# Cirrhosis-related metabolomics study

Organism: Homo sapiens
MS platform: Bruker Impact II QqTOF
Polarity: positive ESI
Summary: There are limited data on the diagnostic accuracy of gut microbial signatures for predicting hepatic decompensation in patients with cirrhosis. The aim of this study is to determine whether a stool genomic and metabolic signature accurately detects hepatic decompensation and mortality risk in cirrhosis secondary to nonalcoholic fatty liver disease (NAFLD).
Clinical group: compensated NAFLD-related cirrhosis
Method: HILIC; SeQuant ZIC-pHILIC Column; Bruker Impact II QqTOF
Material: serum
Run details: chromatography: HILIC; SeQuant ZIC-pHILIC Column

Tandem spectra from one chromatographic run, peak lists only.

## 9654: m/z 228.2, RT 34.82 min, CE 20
strong: 109.1. very strong: 95.1 67.1.

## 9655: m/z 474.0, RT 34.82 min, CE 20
very strong: 465.0.

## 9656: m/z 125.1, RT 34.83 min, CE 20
very strong: 125.1 84.0.

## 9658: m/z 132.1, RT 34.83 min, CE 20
medium: 89.1. very strong: 86.1.

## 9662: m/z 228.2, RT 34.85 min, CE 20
strong: 83.1. very strong: 95.1 109.1 81.1.

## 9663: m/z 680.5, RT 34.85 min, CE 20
medium: 607.4 665.5 608.4. strong: 664.5. very strong: 663.5.

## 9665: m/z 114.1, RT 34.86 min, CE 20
very strong: 70.1 114.1.

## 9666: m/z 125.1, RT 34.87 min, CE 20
very strong: 125.1.

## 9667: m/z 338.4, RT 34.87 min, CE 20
very strong: 338.3 90.1.

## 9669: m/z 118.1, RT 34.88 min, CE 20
medium: 70.1. very strong: 72.1.

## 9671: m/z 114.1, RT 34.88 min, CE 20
very strong: 114.1 70.1.

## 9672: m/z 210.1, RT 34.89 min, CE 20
very strong: 168.1.

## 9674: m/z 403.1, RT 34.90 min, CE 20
very strong: 403.1.

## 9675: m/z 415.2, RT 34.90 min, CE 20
very strong: 119.1.

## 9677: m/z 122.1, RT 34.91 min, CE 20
very strong: 122.1 84.0.

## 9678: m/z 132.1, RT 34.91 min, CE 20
very strong: 86.1.

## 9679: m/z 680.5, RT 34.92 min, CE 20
medium: 665.5 608.4. strong: 607.4. very strong: 663.5 664.5.

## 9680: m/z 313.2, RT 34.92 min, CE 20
strong: 149.0 311.2. very strong: 91.1.

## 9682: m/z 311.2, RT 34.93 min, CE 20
strong: 311.2 149.0. very strong: 91.1.

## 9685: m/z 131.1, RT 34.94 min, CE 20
medium: 69.1 84.1. very strong: 86.1.

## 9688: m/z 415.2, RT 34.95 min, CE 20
very strong: 119.1.

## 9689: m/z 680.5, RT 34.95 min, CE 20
medium: 607.4 665.5 551.3. strong: 664.5. very strong: 663.5.

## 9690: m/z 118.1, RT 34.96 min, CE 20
very strong: 72.1.

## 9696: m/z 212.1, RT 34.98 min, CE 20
very strong: 212.1 89.1.

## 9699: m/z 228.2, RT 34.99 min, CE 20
strong: 109.1. very strong: 95.1 81.1 83.1 67.1.

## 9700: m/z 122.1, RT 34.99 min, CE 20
very strong: 122.1.

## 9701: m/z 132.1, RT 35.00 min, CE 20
very strong: 86.1.

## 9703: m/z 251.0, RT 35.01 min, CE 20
strong: 251.0. very strong: 224.0 242.0 197.0.

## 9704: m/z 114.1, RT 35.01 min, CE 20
very strong: 114.1 70.1.

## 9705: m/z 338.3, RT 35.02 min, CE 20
very strong: 338.3 90.1.
